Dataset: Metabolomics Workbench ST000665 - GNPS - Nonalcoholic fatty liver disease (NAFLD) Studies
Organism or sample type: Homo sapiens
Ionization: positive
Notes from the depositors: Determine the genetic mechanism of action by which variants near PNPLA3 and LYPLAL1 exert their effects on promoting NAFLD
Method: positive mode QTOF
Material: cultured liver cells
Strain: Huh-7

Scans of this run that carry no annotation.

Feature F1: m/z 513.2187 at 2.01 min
Major, over 30%: 513.2235
Moderate, 10 to 30%: 319.1960 232.9815
Minor, up to 10%: 393.1365 337.2105 328.2095 327.1971 250.9920 195.0353 185.0755 184.9866 184.0705 148.8907 146.8754

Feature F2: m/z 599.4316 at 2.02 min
Major, over 30%: 599.4325 319.1953
Moderate, 10 to 30%: 337.2075

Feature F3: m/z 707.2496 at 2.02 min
Major, over 30%: 707.2542 647.4548 427.0137
Moderate, 10 to 30%: 445.0248
Minor, up to 10%: 513.2159 429.2517 427.2424 367.2137 324.9069 319.2009 293.1773 283.2833 282.2783 232.9828

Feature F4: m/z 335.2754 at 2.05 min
Major, over 30%: 335.2767
Minor, up to 10%: 261.2419 149.0254 99.0614 85.1000 81.0522

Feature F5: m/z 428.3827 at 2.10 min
Major, over 30%: 428.3834 369.2116 308.1963 307.1935
Moderate, 10 to 30%: 368.2186 326.2094 294.1805 100.1127 59.0619
Minor, up to 10%: 367.2215 325.2115 312.1898 302.1481 293.1801

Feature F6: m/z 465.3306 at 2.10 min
Major, over 30%: 465.3289 59.0622
Moderate, 10 to 30%: 405.2201 405.1405
Minor, up to 10%: 405.2684 369.2139 367.2161 345.2137 307.1844 303.2172 293.1783 195.0351 131.0015 116.9669

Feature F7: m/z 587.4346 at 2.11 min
Major, over 30%: 587.4297 319.1942
Moderate, 10 to 30%: 527.1955 337.2078 259.0645 195.0338
Minor, up to 10%: 527.2639 527.2143 393.3174 307.1931

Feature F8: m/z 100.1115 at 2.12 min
Major, over 30%: 100.1138 83.0871 55.0569
Minor, up to 10%: 53.0417

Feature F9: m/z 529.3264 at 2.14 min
Major, over 30%: 529.3270 335.2198
Moderate, 10 to 30%: 486.2685 469.1799 217.0165 201.0434
Minor, up to 10%: 499.8019 492.3409 492.2698 408.2829 335.2601 335.1358 335.1215 140.9892

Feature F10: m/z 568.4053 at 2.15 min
Major, over 30%: 510.3563 374.3038
Moderate, 10 to 30%: 184.0722
Minor, up to 10%: 509.2597 492.3430 104.1076

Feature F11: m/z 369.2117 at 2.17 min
Major, over 30%: 369.2119
Moderate, 10 to 30%: 352.3207
Minor, up to 10%: 352.3368 335.2973 326.9854 309.2022 309.1848 293.1786 212.1227 195.0321 97.0985 79.0556 59.0735 59.0673

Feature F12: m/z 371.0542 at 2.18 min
Major, over 30%: 371.0562 195.0354 116.9684
Moderate, 10 to 30%: 355.0720 353.0442 336.3204 329.0124 310.9959 268.2606 266.9999 134.9768 59.0624
Minor, up to 10%: 354.3780 268.9595

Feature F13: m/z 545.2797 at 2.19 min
Major, over 30%: 217.0179
Moderate, 10 to 30%: 545.2821 351.2505
Minor, up to 10%: 486.2672

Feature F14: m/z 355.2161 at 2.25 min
Major, over 30%: 295.1947
Moderate, 10 to 30%: 355.2184 313.2049

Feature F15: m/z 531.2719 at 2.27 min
Major, over 30%: 531.2750 119.0862
Moderate, 10 to 30%: 472.2937 275.2786 274.2769
Minor, up to 10%: 513.1894 490.2209 471.2888 471.1851 471.0492 411.1841 397.2000 390.3260 133.0636

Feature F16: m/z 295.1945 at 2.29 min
Major, over 30%: 295.1952
Minor, up to 10%: 276.9914 263.2348 252.9439 237.0830 225.1115 196.0419 195.0350 117.9704 116.9686 110.9768 71.9612 71.9526 56.9663

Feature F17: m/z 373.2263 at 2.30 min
Major, over 30%: 356.2859 338.2753 295.1955 264.2421
Moderate, 10 to 30%: 373.2217 356.2947 355.2113 313.2021 246.2304
Minor, up to 10%: 356.1123 356.1030 315.1642 245.2288 163.1511

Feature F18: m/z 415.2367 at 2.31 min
Major, over 30%: 295.1948
Moderate, 10 to 30%: 355.2143 313.2060
Minor, up to 10%: 373.2279

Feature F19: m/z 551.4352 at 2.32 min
Major, over 30%: 551.4324 295.1938
Moderate, 10 to 30%: 313.2041
Minor, up to 10%: 491.2209

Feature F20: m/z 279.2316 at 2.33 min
Major, over 30%: 201.0450 159.0328 158.9965 149.0230 98.9760
Moderate, 10 to 30%: 219.0544
Minor, up to 10%: 219.0892 219.0217 177.0078 173.0513 171.0370 121.0275 116.9860 77.0382

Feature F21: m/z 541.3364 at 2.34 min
Major, over 30%: 541.3342
Moderate, 10 to 30%: 235.0768 195.0376
Minor, up to 10%: 483.2829 481.2092 481.1394 367.2034 347.2163 328.2012 327.1932 235.0916 177.0277 133.0844 116.9676

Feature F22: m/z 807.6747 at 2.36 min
Major, over 30%: 807.6801 789.5563 771.4878 749.4732 749.4308 747.5598 551.4363 513.1832 453.1849 379.2561
Moderate, 10 to 30%: 551.4163 501.3554 453.3232 295.1888

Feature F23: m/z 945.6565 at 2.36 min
Major, over 30%: 945.6500
Moderate, 10 to 30%: 651.4656 639.4694 345.2125
Minor, up to 10%: 885.4971 885.4677 885.3828 883.4299 651.5177 651.4946 639.5132 639.4487 363.2264 333.2083

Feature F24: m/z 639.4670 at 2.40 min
Major, over 30%: 639.4587 345.2102
Moderate, 10 to 30%: 363.2201 333.2057
Minor, up to 10%: 579.3211 576.3102 501.3744 445.2642 345.2373 316.3260

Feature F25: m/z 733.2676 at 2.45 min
Major, over 30%: 733.2573 673.4457 427.0116
Moderate, 10 to 30%: 445.0244 427.1982 324.9023
Minor, up to 10%: 701.4303 674.4568 554.8233 539.2425 378.2658 377.2585 377.1577 184.0734

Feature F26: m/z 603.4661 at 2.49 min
Major, over 30%: 603.4645 321.2101
Moderate, 10 to 30%: 339.2209

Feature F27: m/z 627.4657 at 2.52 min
Major, over 30%: 627.4598 345.2095
Minor, up to 10%: 363.2263

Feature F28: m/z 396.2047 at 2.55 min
Major, over 30%: 336.1870
Moderate, 10 to 30%: 379.2084 149.0232
Minor, up to 10%: 354.2090 354.1936 337.1927 334.1616 261.1483 249.0748 101.0592

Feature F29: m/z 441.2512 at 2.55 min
Major, over 30%: 321.2104
Moderate, 10 to 30%: 381.2324 339.2215

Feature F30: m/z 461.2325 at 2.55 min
Major, over 30%: 461.2347 419.1830 321.2104
Moderate, 10 to 30%: 419.2112 339.2164 136.9321
Minor, up to 10%: 420.1697 403.2079 301.1488

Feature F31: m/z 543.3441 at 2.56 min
Major, over 30%: 543.3472
Moderate, 10 to 30%: 506.3689 459.2195 104.1064
Minor, up to 10%: 513.8082 483.2811 483.1993 460.2441 447.2812 447.2208 441.1660 401.7681 341.3089 240.0996

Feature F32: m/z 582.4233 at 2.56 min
Major, over 30%: 524.3712
Moderate, 10 to 30%: 300.2899 184.0733
Minor, up to 10%: 582.4223 506.3600

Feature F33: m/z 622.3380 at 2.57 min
Major, over 30%: 622.3389
Moderate, 10 to 30%: 563.3163 184.0754
Minor, up to 10%: 563.2886 562.3500 562.3246 562.3005 506.2881 503.2451 482.3198 464.3326 459.2253 146.9808 104.1085

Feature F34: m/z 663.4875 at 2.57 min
Major, over 30%: 603.4651 321.2103
Moderate, 10 to 30%: 663.4844 339.2204
Minor, up to 10%: 381.2313

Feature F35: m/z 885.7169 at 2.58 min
Major, over 30%: 603.4633 321.2098
Moderate, 10 to 30%: 885.7164
Minor, up to 10%: 339.2212

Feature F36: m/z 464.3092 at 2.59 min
Major, over 30%: 464.3122
Moderate, 10 to 30%: 404.2192
Minor, up to 10%: 419.3404 412.3711 404.2775 404.2040 310.3068 270.2255 198.0658 189.0897 155.0125 59.0644

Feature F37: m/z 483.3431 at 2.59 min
Major, over 30%: 465.3157 342.3090
Moderate, 10 to 30%: 341.3057
Minor, up to 10%: 422.2756 311.3133

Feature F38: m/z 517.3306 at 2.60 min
Major, over 30%: 517.3378 459.2900 459.2704 235.0765 195.0350
Moderate, 10 to 30%: 177.0237 116.9682
Minor, up to 10%: 498.9305 457.2056 353.2648 134.9777

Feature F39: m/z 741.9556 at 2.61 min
Major, over 30%: 482.3264 341.3033
Moderate, 10 to 30%: 582.2350 547.3530 464.3058 421.2732 217.0155
Minor, up to 10%: 681.4399

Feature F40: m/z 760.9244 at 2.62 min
Major, over 30%: 184.0704
Moderate, 10 to 30%: 742.4735 371.2326
Minor, up to 10%: 430.2542 86.1163

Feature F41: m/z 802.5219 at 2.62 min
Major, over 30%: 802.5293 741.4705 520.2698
Moderate, 10 to 30%: 459.2200
Minor, up to 10%: 799.9354 784.5146 784.4750 741.5214 538.2806 477.2329 341.3074 184.0703

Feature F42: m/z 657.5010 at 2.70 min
Major, over 30%: 640.3129 584.2482
Moderate, 10 to 30%: 581.2438
Minor, up to 10%: 657.4979 639.3120 638.3104 637.3065 583.2460 528.1892 525.1819 469.1111 393.0898 327.2281

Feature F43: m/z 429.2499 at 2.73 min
Major, over 30%: 429.2509 309.2096 295.1937
Moderate, 10 to 30%: 369.2311 327.2183 313.2039
Minor, up to 10%: 371.0518 369.2619

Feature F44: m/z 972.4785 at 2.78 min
Major, over 30%: 637.2961 581.2363
Moderate, 10 to 30%: 972.4694 689.4938 659.2852 654.3585 654.3311 640.4677 316.3130
Minor, up to 10%: 664.0654 663.4399 637.3239 336.2116

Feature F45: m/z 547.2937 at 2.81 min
Major, over 30%: 217.0163
Moderate, 10 to 30%: 547.2890 353.2450
Minor, up to 10%: 427.0129 353.2644 238.9988

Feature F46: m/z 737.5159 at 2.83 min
Major, over 30%: 677.4922
Moderate, 10 to 30%: 381.2873 380.2845 379.2808 347.2252
Minor, up to 10%: 678.4886 429.2492

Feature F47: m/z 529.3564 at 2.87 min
Major, over 30%: 529.3530 408.2920 122.0715
Minor, up to 10%: 347.2335 335.2344 335.2145 335.1288 335.1174 217.0161 126.0382 81.0457

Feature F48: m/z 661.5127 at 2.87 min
Major, over 30%: 353.2411
Moderate, 10 to 30%: 661.5175
Minor, up to 10%: 379.2871

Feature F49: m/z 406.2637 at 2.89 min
Major, over 30%: 347.2256 100.1122
Moderate, 10 to 30%: 365.1971 223.0642
Minor, up to 10%: 365.2390 297.0876 250.1797 207.0282 195.0340 83.0875

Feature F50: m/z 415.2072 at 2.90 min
Major, over 30%: 415.2096
Moderate, 10 to 30%: 59.0625
Minor, up to 10%: 398.3041 397.3098 355.0900 303.0952 303.0779 295.2009 221.0851 195.0331 155.0656

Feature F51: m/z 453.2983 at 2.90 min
Major, over 30%: 259.0638
Moderate, 10 to 30%: 335.2208 240.1552 239.1530 217.0146 133.0885
Minor, up to 10%: 412.2212 134.0888 116.9663

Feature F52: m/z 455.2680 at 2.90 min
Major, over 30%: 455.2677 321.2102
Moderate, 10 to 30%: 395.2466 339.2189 335.2267
Minor, up to 10%: 353.2331

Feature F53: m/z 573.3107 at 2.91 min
Major, over 30%: 573.3124 217.0171
Moderate, 10 to 30%: 379.2829 195.0370

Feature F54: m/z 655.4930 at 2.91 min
Major, over 30%: 638.3049 582.2437 347.2255
Moderate, 10 to 30%: 655.4897 526.1854 239.0018
Minor, up to 10%: 595.2913 582.2173 581.2420 535.2650 525.1798 365.2411

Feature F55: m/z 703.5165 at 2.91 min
Major, over 30%: 703.5196
Moderate, 10 to 30%: 347.2263 321.2101
Minor, up to 10%: 643.5034 643.4678 643.3156 509.3008 504.3109 395.2487 395.0735 365.2362 339.2086 335.2287 184.0749

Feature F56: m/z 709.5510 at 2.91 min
Major, over 30%: 379.2827 353.2471
Minor, up to 10%: 700.9398 649.2896 403.2919

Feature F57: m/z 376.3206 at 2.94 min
Major, over 30%: 376.3220 359.3041 341.2958 267.2596
Moderate, 10 to 30%: 266.2542 265.2530 249.2501
Minor, up to 10%: 335.2258 285.2659 256.9645 247.2434 136.1201 121.1035 97.1006

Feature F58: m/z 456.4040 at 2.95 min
Major, over 30%: 456.4072 336.2303 322.2131 100.1126
Moderate, 10 to 30%: 397.2434 396.2509 321.2112
Minor, up to 10%: 395.2426 354.2404 340.2216 339.2239 335.2235 83.0875

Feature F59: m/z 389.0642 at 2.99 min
Major, over 30%: 195.0360 116.9683
Moderate, 10 to 30%: 371.0539
Minor, up to 10%: 389.0668 134.9785

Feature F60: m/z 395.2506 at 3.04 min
Major, over 30%: 395.2549 335.2274 321.2111 201.0441
Moderate, 10 to 30%: 353.2415 232.9847 219.0548
Minor, up to 10%: 339.2187 336.2225 292.9978 195.1213 140.9879 114.9344 98.9381

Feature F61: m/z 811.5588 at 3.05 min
Major, over 30%: 811.5649 455.2672
Moderate, 10 to 30%: 751.5471 751.5192 659.4889 395.2473 321.2071
Minor, up to 10%: 793.4957 677.5207 617.2117 455.3254 455.2224 339.2151 321.2351

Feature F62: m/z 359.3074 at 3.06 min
Major, over 30%: 359.3031 342.0958
Moderate, 10 to 30%: 341.2988 299.0258 298.9476 267.2601 239.0021 230.0417 180.9783
Minor, up to 10%: 317.0157 301.3019 229.1001 195.0381 121.1001

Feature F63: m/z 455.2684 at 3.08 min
Major, over 30%: 455.2664 395.2486 335.2255 321.2102
Moderate, 10 to 30%: 339.2220
Minor, up to 10%: 353.2416

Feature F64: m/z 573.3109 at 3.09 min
Major, over 30%: 573.3112 217.0176
Moderate, 10 to 30%: 379.2805 195.0355
Minor, up to 10%: 513.2656

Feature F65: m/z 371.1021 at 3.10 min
Major, over 30%: 329.0078 195.0348 116.9680
Moderate, 10 to 30%: 295.0039 59.0614
Minor, up to 10%: 355.0689 353.0327 310.9915 268.9454 267.0036 232.9824 210.9075 184.8542 134.9807

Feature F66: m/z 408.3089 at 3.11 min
Major, over 30%: 408.3078 266.1731 250.1782 221.1749
Moderate, 10 to 30%: 406.2911 362.3033 81.0200
Minor, up to 10%: 248.1640 206.1509 192.1358 178.1203 164.1049 150.0878 94.0270

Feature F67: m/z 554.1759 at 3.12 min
Major, over 30%: 371.0999 355.0707
Moderate, 10 to 30%: 554.1741 537.1650 297.0824 281.0514 266.9967 223.0629 207.0316
Minor, up to 10%: 519.1348 429.0847 341.0207 268.9716

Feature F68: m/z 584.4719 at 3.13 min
Major, over 30%: 584.4753 371.2255
Moderate, 10 to 30%: 195.0352 133.0857
Minor, up to 10%: 567.4561 567.4301 497.2761 455.2815 390.0697 389.0474 372.0675 371.0497 177.1113 89.0591

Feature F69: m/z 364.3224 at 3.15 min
Major, over 30%: 347.3102 329.2984 329.2897 329.2589
Moderate, 10 to 30%: 323.2308 195.0459 170.1339 99.0595
Minor, up to 10%: 109.0988

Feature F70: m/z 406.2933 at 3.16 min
Major, over 30%: 406.2969
Moderate, 10 to 30%: 364.1850 283.2615
Minor, up to 10%: 389.2517 297.0881 297.0758 281.0501 266.1762 266.1653 248.1592 223.0643 207.0300 195.0375 83.0849

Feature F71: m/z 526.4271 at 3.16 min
Major, over 30%: 327.2045 133.0858
Moderate, 10 to 30%: 509.4039 406.2433 177.1096 89.0625
Minor, up to 10%: 283.1799 195.0361 195.0262 177.1232

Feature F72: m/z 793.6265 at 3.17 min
Major, over 30%: 733.5184 730.5115 408.3087
Moderate, 10 to 30%: 793.6288 775.5888 775.5437 757.4619 733.4866 458.2205 423.2580 406.3002 379.2569 250.1767 221.1720

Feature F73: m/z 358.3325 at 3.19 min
Major, over 30%: 358.3313 341.0932
Moderate, 10 to 30%: 300.2884 282.2771
Minor, up to 10%: 341.1764 340.3113 296.3331 270.2757 265.0548 264.2711 252.2674 229.0465 102.0921 60.0463

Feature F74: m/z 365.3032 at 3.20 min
Major, over 30%: 365.3009
Moderate, 10 to 30%: 348.3079 324.2241
Minor, up to 10%: 307.2789 203.0469 195.0377 171.1526 171.1319 149.0235 125.1287 116.9684 100.1115 59.0621 55.0584

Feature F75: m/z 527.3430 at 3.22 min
Major, over 30%: 527.3401
Moderate, 10 to 30%: 245.0844
Minor, up to 10%: 467.2494 467.2295 423.2819 407.2756 405.2276 373.2442 363.2242 333.1966 328.2050 327.2108 271.2346 133.0890

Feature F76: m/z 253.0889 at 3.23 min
Major, over 30%: 195.0356 116.9680 59.0627
Minor, up to 10%: 253.0884 134.9790 114.9532 88.9374

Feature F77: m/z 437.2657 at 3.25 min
Major, over 30%: 437.2616 396.2509 377.2365 59.0627
Moderate, 10 to 30%: 420.3534 402.3426 338.2021 256.9611
Minor, up to 10%: 395.2458 379.2608 201.0437 184.0721 140.9834 113.0623

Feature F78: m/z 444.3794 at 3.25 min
Major, over 30%: 324.2310
Moderate, 10 to 30%: 444.3796 384.2542 342.2387 323.2268
Minor, up to 10%: 383.2470 341.2388 310.2094 309.2147 100.1133 59.0625

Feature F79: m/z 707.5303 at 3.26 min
Major, over 30%: 373.2426 373.2259 363.3175 362.3298 346.3024 345.2987 328.2927 327.2947
Moderate, 10 to 30%: 423.2603 363.3439 254.2660 253.2488 184.0732
Minor, up to 10%: 195.0431

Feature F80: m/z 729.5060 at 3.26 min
Major, over 30%: 729.5070 669.5220
Moderate, 10 to 30%: 609.4982 385.2573 324.2314 323.2266
Minor, up to 10%: 667.5228 609.5173 608.4993 445.2716 342.2412 325.2320 310.2152 309.2107

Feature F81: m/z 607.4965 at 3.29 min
Major, over 30%: 607.4965 323.2261
Moderate, 10 to 30%: 341.2343
Minor, up to 10%: 547.2472 487.2068 367.2834

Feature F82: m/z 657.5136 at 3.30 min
Major, over 30%: 657.5078 373.2392
Moderate, 10 to 30%: 373.2854
Minor, up to 10%: 463.2915 217.0159

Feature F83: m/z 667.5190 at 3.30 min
Major, over 30%: 667.5141 607.4971 323.2263
Moderate, 10 to 30%: 341.2368 309.2109
Minor, up to 10%: 383.2486 327.2230

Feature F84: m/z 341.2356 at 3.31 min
Major, over 30%: 323.2285
Moderate, 10 to 30%: 341.2375 247.0476 171.0555 152.0626
Minor, up to 10%: 265.0550 259.0657 195.0279 165.0789 149.0416

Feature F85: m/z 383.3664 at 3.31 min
Major, over 30%: 323.2248
Moderate, 10 to 30%: 341.2378
Minor, up to 10%: 324.2318 273.2597 256.2634

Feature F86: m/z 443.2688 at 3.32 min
Major, over 30%: 323.2251
Moderate, 10 to 30%: 383.2488 341.2367 309.2108

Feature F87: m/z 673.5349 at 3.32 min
Major, over 30%: 673.5306 329.2441
Moderate, 10 to 30%: 367.2777
Minor, up to 10%: 613.5257 613.4764 590.1015 389.2541 367.2982

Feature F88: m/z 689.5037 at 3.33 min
Major, over 30%: 689.4978 629.4763
Moderate, 10 to 30%: 405.2287
Minor, up to 10%: 647.4874 647.4690 495.3542 405.0960 367.2810 345.2067 184.0714

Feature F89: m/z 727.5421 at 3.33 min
Major, over 30%: 667.5168 607.4974
Moderate, 10 to 30%: 443.2678 323.2274 309.2085
Minor, up to 10%: 442.9999 383.2460 341.2339

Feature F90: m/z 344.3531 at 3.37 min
Major, over 30%: 344.3511
Moderate, 10 to 30%: 327.0766 326.3430
Minor, up to 10%: 327.2029 251.0417 233.0328 215.0233 152.0624 88.0781

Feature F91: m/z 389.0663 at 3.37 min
Major, over 30%: 195.0361
Moderate, 10 to 30%: 371.0548 116.9682
Minor, up to 10%: 389.0657 134.9782
